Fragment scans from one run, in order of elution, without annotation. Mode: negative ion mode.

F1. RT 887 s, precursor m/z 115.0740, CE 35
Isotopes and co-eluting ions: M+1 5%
59.0118 14
71.0117 159
71.0481 12
83.0116 253
115.0741 999

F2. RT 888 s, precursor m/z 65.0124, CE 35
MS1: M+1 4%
63.9905 10
64.0046 11
65.0124 999

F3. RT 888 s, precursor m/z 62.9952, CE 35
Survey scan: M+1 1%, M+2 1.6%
61.9863 999
62.9953 96

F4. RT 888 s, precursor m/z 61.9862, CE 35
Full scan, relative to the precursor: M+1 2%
60.9911 999
61.9863 465

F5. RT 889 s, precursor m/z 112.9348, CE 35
68.9936 460
79.9552 113
112.9349 999

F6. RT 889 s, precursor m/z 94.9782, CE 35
76.9678 531
94.9783 999

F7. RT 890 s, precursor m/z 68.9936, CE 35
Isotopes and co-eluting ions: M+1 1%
68.0121 9
68.9936 999

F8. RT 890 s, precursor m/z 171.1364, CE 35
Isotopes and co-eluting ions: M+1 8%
78.9567 12
96.9578 25
127.0740 106
128.0778 11
171.1365 999

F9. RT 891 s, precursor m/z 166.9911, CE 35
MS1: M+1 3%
68.9936 999
166.9911 54

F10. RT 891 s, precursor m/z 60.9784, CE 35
60.9911 999

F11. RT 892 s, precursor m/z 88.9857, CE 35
59.0118 44
60.9911 999
88.9857 682

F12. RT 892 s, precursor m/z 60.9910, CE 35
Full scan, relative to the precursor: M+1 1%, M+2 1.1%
60.9911 999

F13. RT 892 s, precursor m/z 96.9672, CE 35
78.9568 999
96.9673 209

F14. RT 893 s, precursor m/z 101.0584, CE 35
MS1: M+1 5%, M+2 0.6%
56.9938 66
60.9909 31
61.9861 25
101.0585 999

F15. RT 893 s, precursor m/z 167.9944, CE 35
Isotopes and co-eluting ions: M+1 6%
68.9936 999

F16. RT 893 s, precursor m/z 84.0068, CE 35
50.2166 876
66.4810 898
69.0438 999
79.8902 967

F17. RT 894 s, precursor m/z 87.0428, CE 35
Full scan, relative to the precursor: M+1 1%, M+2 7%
85.9974 14
87.0065 31
87.0429 999

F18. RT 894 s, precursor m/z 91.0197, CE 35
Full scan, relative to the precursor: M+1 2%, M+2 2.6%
59.9652 53
74.9886 999
75.9600 53
91.0198 283

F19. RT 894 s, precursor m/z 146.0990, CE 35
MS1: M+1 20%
61.9863 231
97.0748 42
99.0907 34
102.0536 61
128.0325 32
146.0995 999

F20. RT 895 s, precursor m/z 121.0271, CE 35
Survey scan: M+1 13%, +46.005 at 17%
93.0323 999
94.0357 59
121.0271 384

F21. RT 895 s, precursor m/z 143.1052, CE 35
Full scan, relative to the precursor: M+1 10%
78.9977 22
79.0915 5
79.9550 12
80.9939 7
83.0117 7
99.0426 27
99.9238 45
143.1053 999

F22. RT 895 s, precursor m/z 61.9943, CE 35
60.9911 999
61.9863 529

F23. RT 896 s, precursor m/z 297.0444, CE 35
92.9991 41
149.0071 999
150.0069 79
223.0257 65
264.9822 550
265.9820 81
281.0135 285
282.0130 56
282.9931 108
297.0445 924

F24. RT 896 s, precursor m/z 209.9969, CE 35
68.9936 922
86.0588 143
102.1223 111
104.9931 364
112.9348 683
121.0270 999
138.9854 164
142.9899 139
166.0519 680
166.9916 447
170.9849 235

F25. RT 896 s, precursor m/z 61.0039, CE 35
59.9833 6
60.9911 999

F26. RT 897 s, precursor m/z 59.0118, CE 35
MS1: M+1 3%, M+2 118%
57.9736 9
59.0118 999

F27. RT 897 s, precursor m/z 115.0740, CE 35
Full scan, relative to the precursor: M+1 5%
71.0117 134
83.0116 193
115.0741 999

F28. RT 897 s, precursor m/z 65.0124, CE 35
63.9905 17
64.0046 12
65.0124 999

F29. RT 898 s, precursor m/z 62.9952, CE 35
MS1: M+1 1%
61.9863 999
62.9952 79

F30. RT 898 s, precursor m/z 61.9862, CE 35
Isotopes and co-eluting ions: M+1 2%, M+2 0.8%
60.9911 999
61.9863 538

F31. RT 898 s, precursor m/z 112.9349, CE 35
68.9936 213
79.9551 101
112.9349 999

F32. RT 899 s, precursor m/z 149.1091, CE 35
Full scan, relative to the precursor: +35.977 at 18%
59.0117 6
87.0061 6
92.9990 9
101.0879 6
105.0637 6
121.0274 7
149.1092 999

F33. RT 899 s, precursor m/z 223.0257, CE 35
74.9885 36
92.9991 64
112.9349 11
149.0069 41
206.9943 27
223.0258 999

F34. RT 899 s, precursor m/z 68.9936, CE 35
68.0120 9
68.9936 999

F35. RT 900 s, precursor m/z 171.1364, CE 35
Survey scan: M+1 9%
78.9566 8
96.9578 26
127.0741 86
171.1365 999

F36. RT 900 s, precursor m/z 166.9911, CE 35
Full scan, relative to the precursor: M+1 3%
68.9936 999
166.9912 48

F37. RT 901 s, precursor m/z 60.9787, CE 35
60.9911 999

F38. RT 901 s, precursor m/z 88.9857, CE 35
59.0117 44
60.9911 999
73.0094 56
88.9857 738

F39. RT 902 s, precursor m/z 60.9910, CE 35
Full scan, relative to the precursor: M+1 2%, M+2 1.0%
60.9911 999

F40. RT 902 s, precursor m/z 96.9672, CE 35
78.9568 999
96.9673 207

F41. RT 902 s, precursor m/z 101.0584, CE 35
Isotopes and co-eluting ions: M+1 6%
56.9938 68
60.9909 22
61.9860 6
101.0584 999

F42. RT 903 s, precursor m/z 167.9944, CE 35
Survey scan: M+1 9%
68.9936 999

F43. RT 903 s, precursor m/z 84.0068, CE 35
50.3709 702
50.5208 644
58.5024 884
63.5602 811
79.9659 982
81.9922 999

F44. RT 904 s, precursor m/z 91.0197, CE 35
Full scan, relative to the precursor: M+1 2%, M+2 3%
59.9652 50
74.9885 999
75.9599 55
91.0197 268

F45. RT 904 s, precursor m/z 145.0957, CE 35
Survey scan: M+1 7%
97.0748 6
145.0957 999

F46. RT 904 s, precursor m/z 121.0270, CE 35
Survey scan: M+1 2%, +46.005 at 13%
93.0322 999
94.0356 55
121.0271 405

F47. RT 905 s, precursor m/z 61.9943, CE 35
60.9911 999
61.9863 436

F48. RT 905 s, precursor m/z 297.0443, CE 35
92.9990 51
149.0071 999
150.0063 76
223.0261 55
264.9821 528
265.9823 84
281.0132 278
282.0139 62
282.9934 90
297.0445 979

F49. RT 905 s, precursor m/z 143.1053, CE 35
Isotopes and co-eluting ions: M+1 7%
78.9977 14
79.9551 260
99.0430 11
99.9233 37
143.1053 999

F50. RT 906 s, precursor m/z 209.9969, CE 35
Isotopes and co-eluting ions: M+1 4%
68.9936 129
112.9349 999
121.0271 83
166.9909 86

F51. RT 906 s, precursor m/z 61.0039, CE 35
60.9911 999

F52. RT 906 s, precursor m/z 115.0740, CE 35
71.0116 140
78.0701 15
79.9550 138
81.9509 167
81.9590 27
83.0115 213
115.0740 999

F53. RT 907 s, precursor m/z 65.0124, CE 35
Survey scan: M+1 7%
63.9906 7
64.0046 11
65.0124 999

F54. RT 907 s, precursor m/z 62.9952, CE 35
61.9863 999
62.9953 128

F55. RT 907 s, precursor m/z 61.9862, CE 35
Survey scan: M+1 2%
60.9911 999
61.9863 363

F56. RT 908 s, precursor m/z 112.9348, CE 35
63.9603 6
68.9935 12
79.9551 106
112.9349 999

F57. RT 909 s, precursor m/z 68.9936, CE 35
68.0121 11
68.9936 999

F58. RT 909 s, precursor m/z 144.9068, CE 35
79.9551 119
80.9629 999
144.9068 41

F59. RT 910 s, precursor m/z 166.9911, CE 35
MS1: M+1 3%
68.9936 999
166.9913 77

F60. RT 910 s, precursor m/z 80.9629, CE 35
79.9551 161
80.9146 18
80.9629 999

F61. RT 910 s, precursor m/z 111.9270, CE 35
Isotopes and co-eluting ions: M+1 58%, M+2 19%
63.9603 100
68.9936 42
79.9551 999
111.9270 76

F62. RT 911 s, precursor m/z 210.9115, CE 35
112.9349 999

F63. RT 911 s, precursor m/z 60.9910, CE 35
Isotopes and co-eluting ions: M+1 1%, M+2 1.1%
59.2765 10
60.9911 999

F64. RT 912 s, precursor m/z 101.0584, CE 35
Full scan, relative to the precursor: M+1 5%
56.9937 45
60.9911 24
101.0585 999

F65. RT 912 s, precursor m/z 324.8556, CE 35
112.9349 999

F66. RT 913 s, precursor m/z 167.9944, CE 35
68.9936 999

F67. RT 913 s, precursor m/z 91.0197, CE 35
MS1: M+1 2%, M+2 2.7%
59.9653 49
74.9886 999
75.9599 48
75.9882 41
91.0198 289

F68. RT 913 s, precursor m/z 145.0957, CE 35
79.9551 97
80.9629 999
145.0958 215

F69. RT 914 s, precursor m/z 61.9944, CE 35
60.9911 999
61.9863 257

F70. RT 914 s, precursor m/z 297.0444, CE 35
149.0070 999
150.0065 49
223.0256 50
264.9820 543
265.9815 75
281.0132 310
282.9922 104
297.0445 910

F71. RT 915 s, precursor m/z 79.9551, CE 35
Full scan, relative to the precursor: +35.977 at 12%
63.9604 7
79.9551 999

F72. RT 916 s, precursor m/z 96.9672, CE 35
78.9568 999
96.9670 173

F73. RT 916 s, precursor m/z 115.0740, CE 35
79.9552 923
81.9509 917
83.0116 363
115.0740 999

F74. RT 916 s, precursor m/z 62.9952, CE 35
61.9863 999
62.9953 192

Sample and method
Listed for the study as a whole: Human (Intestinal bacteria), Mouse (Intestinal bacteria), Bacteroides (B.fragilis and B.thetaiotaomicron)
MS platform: Thermo Q-Exactive HF
Material: microbial cells
Treatment: 13C-labelled inulin tracer
Time: 24 h
Method: HILIC-HRMS
Data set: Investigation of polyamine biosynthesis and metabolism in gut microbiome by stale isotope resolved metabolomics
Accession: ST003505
